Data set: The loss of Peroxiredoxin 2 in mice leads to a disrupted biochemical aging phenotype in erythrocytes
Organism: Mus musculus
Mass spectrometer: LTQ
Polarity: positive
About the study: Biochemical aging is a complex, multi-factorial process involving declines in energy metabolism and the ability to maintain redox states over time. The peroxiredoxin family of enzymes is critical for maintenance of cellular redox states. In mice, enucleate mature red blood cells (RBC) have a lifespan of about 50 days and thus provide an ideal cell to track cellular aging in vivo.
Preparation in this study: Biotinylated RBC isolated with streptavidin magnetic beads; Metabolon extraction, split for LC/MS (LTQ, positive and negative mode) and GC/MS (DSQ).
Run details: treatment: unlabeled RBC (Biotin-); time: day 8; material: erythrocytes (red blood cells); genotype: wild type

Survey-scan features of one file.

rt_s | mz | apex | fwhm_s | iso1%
266 | 420.2 | 1.2e4 | 7 | -
266 | 338.1 | 3.5e4 | 3 | -
266 | 281.1 | 2.5e4 | 2 | -
266 | 411.7 | 7.7e4 | 16 | -
266 | 596.4 | 3.7e4 | 2 | -
266 | 591.0 | 1.2e4 | 3 | -
266 | 428.2 | 1.1e4 | 4 | -
267 | 231.0 | 5.8e4 | 3 | -
267 | 611.4 | 2.4e4 | 2 | 42
267 | 456.2 | 2.0e4 | 4 | 32
267 | 425.5 | 1.9e4 | 5 | -
267 | 340.3 | 1.4e4 | 5 | -
267 | 386.4 | 1.3e4 | 2 | -
268 | 504.2 | 2.7e4 | 2 | -
268 | 431.3 | 2.6e4 | 5 | -
268 | 408.6 | 2.5e4 | 4 | -
268 | 426.1 | 6.0e4 | 6 | 39
268 | 377.1 | 1.3e4 | 4 | -
268 | 347.2 | 3.4e4 | 2 | -
268 | 409.1 | 2.8e4 | 16 | -
268 | 348.1 | 1.7e4 | 2 | -
268 | 352.2 | 1.6e4 | 2 | -
268 | 346.4 | 1.1e4 | 3 | -
269 | 320.1 | 1.3e4 | 3 | -
269 | 432.4 | 1.3e4 | 4 | -
269 | 220.0 | 5.0e4 | 3 | -
269 | 157.1 | 4.7e4 | 60 | -
269 | 192.1 | 3.2e4 | 4 | -
269 | 534.2 | 1.5e4 | 3 | 36
269 | 390.5 | 1.4e4 | 5 | -
269 | 486.3 | 1.2e4 | 3 | 50
269 | 336.7 | 1.1e4 | 4 | -
270 | 470.2 | 3.2e4 | 3 | 17
270 | 353.2 | 1.4e4 | 5 | -
270 | 358.3 | 1.3e4 | 4 | -
270 | 640.4 | 1.3e4 | 3 | -
270 | 475.4 | 2.0e4 | 3 | 45
270 | 476.6 | 1.2e4 | 4 | -
270 | 404.0 | 1.1e4 | 3 | -
270 | 403.3 | 1.1e4 | 5 | -
271 | 367.2 | 1.5e4 | 14 | -
271 | 336.1 | 1.4e4 | 5 | -
271 | 507.2 | 1.2e4 | 4 | -
271 | 504.1 | 2.2e4 | 2 | -
271 | 453.3 | 2.0e4 | 7 | -
271 | 506.8 | 1.8e4 | 2 | -
271 | 513.6 | 1.3e4 | 3 | -
272 | 519.2 | 1.6e4 | 2 | -
272 | 805.5 | 1.2e4 | 5 | -
272 | 518.2 | 1.1e4 | 2 | -
272 | 270.1 | 4.5e4 | 3 | -
272 | 399.2 | 3.7e4 | 2 | 39
272 | 377.0 | 2.2e4 | 2 | -
272 | 290.1 | 2.0e4 | 5 | -
272 | 529.5 | 1.6e4 | 3 | -
272 | 292.1 | 1.6e4 | 5 | -
272 | 523.0 | 1.1e4 | 5 | -
273 | 104.2 | 6.7e4 | 2 | -
273 | 214.2 | 3.9e4 | 3 | -
273 | 236.0 | 3.8e4 | 3 | -
273 | 810.3 | 1.8e4 | 2 | -
273 | 291.2 | 1.7e4 | 3 | -
273 | 389.3 | 1.7e4 | 4 | -
273 | 825.8 | 1.7e4 | 3 | -
273 | 447.2 | 1.3e4 | 3 | -
273 | 530.5 | 1.2e4 | 3 | -
273 | 341.5 | 1.1e4 | 7 | -
273 | 241.1 | 3.0e4 | 5 | -
273 | 311.1 | 1.8e4 | 8 | -
273 | 384.2 | 1.4e4 | 5 | -
273 | 535.6 | 1.1e4 | 4 | -
273 | 439.6 | 1.1e4 | 4 | -
273 | 529.0 | 1.1e4 | 2 | -
273 | 540.0 | 1.9e4 | 2 | -
273 | 527.1 | 1.6e4 | 3 | 53
273 | 541.1 | 1.5e4 | 3 | -
274 | 233.1 | 4.1e4 | 4 | -
274 | 410.3 | 3.7e4 | 16 | -
274 | 534.3 | 1.2e4 | 3 | -
274 | 546.4 | 1.1e4 | 3 | -
274 | 550.7 | 1.5e4 | 3 | -
274 | 306.2 | 1.2e4 | 6 | -
275 | 210.1 | 7.6e4 | 2 | -
275 | 269.0 | 5.0e4 | 2 | -
275 | 267.3 | 3.7e4 | 2 | -
275 | 562.1 | 2.4e4 | 2 | -
275 | 563.3 | 1.7e4 | 2 | 53
275 | 743.4 | 1.4e4 | 2 | 27
275 | 626.0 | 1.2e4 | 2 | -
275 | 544.9 | 1.2e4 | 3 | -
275 | 208.1 | 6.2e4 | 4 | -
275 | 216.1 | 3.1e4 | 19 | -
275 | 433.3 | 1.4e4 | 6 | -
276 | 536.3 | 4.3e4 | 2 | 38
276 | 372.3 | 2.9e4 | 2 | -
276 | 568.4 | 2.0e4 | 3 | 50
276 | 574.3 | 1.7e4 | 3 | -
276 | 465.4 | 1.4e4 | 2 | -
276 | 565.4 | 1.2e4 | 2 | -
276 | 805.1 | 1.1e4 | 4 | -
276 | 388.2 | 7.1e4 | 2 | -
276 | 391.0 | 6.4e4 | 3 | -
276 | 373.2 | 3.0e4 | 4 | -
276 | 371.1 | 2.4e4 | 2 | -
276 | 576.2 | 1.7e4 | 3 | -
276 | 572.8 | 1.6e4 | 3 | -
276 | 336.5 | 1.2e4 | 2 | -
276 | 566.4 | 1.1e4 | 4 | -
276 | 285.2 | 3.2e4 | 5 | -
276 | 393.2 | 2.0e4 | 3 | -
276 | 286.2 | 1.9e4 | 18 | -
276 | 579.9 | 1.8e4 | 2 | 61
276 | 374.2 | 1.5e4 | 5 | -
276 | 571.2 | 1.2e4 | 3 | -
276 | 585.8 | 1.2e4 | 2 | -
277 | 584.1 | 4.3e4 | 2 | -
277 | 284.2 | 3.7e4 | 2 | -
277 | 312.2 | 2.8e4 | 3 | -
277 | 293.1 | 1.4e4 | 10 | -
277 | 582.1 | 1.4e4 | 2 | -
277 | 412.0 | 4.6e4 | 8 | 41
277 | 595.0 | 4.2e4 | 1 | 22
277 | 344.2 | 1.6e4 | 2 | -
277 | 402.4 | 1.2e4 | 6 | -
278 | 337.2 | 6.2e4 | 2 | -
278 | 334.0 | 3.7e4 | 2 | -
278 | 359.3 | 3.5e4 | 7 | -
278 | 409.9 | 3.2e4 | 3 | -
278 | 345.0 | 2.3e4 | 2 | -
278 | 645.0 | 2.2e4 | 2 | -
278 | 323.3 | 2.1e4 | 8 | -
278 | 425.2 | 1.5e4 | 4 | -
278 | 602.0 | 1.4e4 | 3 | -
278 | 643.2 | 1.3e4 | 4 | -
278 | 597.4 | 1.2e4 | 3 | -
278 | 313.3 | 7.9e4 | 2 | -
278 | 329.2 | 5.7e4 | 2 | -
278 | 267.2 | 3.2e4 | 3 | -
278 | 643.9 | 2.8e4 | 2 | -
278 | 416.2 | 2.0e4 | 5 | -
278 | 629.8 | 1.8e4 | 3 | -
278 | 407.4 | 1.6e4 | 7 | -
278 | 398.1 | 1.5e4 | 4 | -
278 | 607.6 | 1.5e4 | 2 | -
278 | 375.4 | 1.4e4 | 6 | -
278 | 453.2 | 1.2e4 | 10 | -
278 | 495.4 | 1.2e4 | 2 | -
278 | 358.3 | 1.1e4 | 7 | -
278 | 617.0 | 5.7e4 | 2 | 46
278 | 207.0 | 5.1e4 | 23 | -
278 | 261.1 | 3.0e4 | 4 | -
278 | 302.1 | 2.2e4 | 7 | -
278 | 445.3 | 1.8e4 | 3 | -
278 | 322.3 | 1.7e4 | 3 | -
278 | 608.6 | 1.5e4 | 3 | 28
278 | 420.1 | 1.3e4 | 6 | -
279 | 628.0 | 4.1e4 | 2 | 26
279 | 625.3 | 1.3e4 | 4 | 59
279 | 604.4 | 1.3e4 | 3 | -
279 | 623.8 | 1.2e4 | 3 | -
279 | 177.0 | 4.7e4 | 75 | -
279 | 346.1 | 2.1e4 | 4 | -
279 | 390.5 | 2.1e4 | 2 | -
279 | 630.5 | 1.4e4 | 3 | -
279 | 632.0 | 1.3e4 | 3 | -
279 | 403.3 | 1.3e4 | 5 | -
280 | 175.0 | 6.3e4 | 74 | -
280 | 639.1 | 3.3e4 | 2 | -
280 | 352.2 | 1.7e4 | 4 | -
280 | 357.3 | 1.5e4 | 6 | -
280 | 641.4 | 1.2e4 | 2 | -
280 | 523.4 | 1.9e4 | 5 | -
280 | 647.0 | 1.2e4 | 2 | -
280 | 650.2 | 3.3e4 | 2 | 39
280 | 524.0 | 2.3e4 | 2 | -
280 | 645.8 | 1.6e4 | 2 | -
280 | 652.3 | 1.5e4 | 2 | -
280 | 826.6 | 1.3e4 | 3 | -
280 | 653.4 | 1.2e4 | 2 | -
281 | 241.1 | 5.3e4 | 2 | -
281 | 240.0 | 4.3e4 | 2 | -
281 | 661.0 | 4.1e4 | 1 | 57
281 | 281.2 | 2.8e4 | 3 | -
281 | 408.5 | 2.0e4 | 9 | -
281 | 656.5 | 1.4e4 | 3 | 37
281 | 245.1 | 5.4e4 | 2 | -
281 | 541.3 | 4.6e4 | 2 | -
281 | 282.0 | 4.2e4 | 3 | -
281 | 672.1 | 3.2e4 | 2 | 69
281 | 543.3 | 2.0e4 | 1 | -
281 | 339.2 | 1.9e4 | 3 | -
281 | 667.5 | 1.3e4 | 2 | -
282 | 550.1 | 3.5e4 | 1 | 46
282 | 317.2 | 2.7e4 | 2 | -
282 | 534.3 | 2.3e4 | 3 | -
282 | 412.8 | 2.1e4 | 4 | -
282 | 528.1 | 1.7e4 | 2 | -
282 | 674.5 | 1.6e4 | 1 | -
282 | 683.0 | 3.9e4 | 3 | -
282 | 409.1 | 3.0e4 | 4 | -
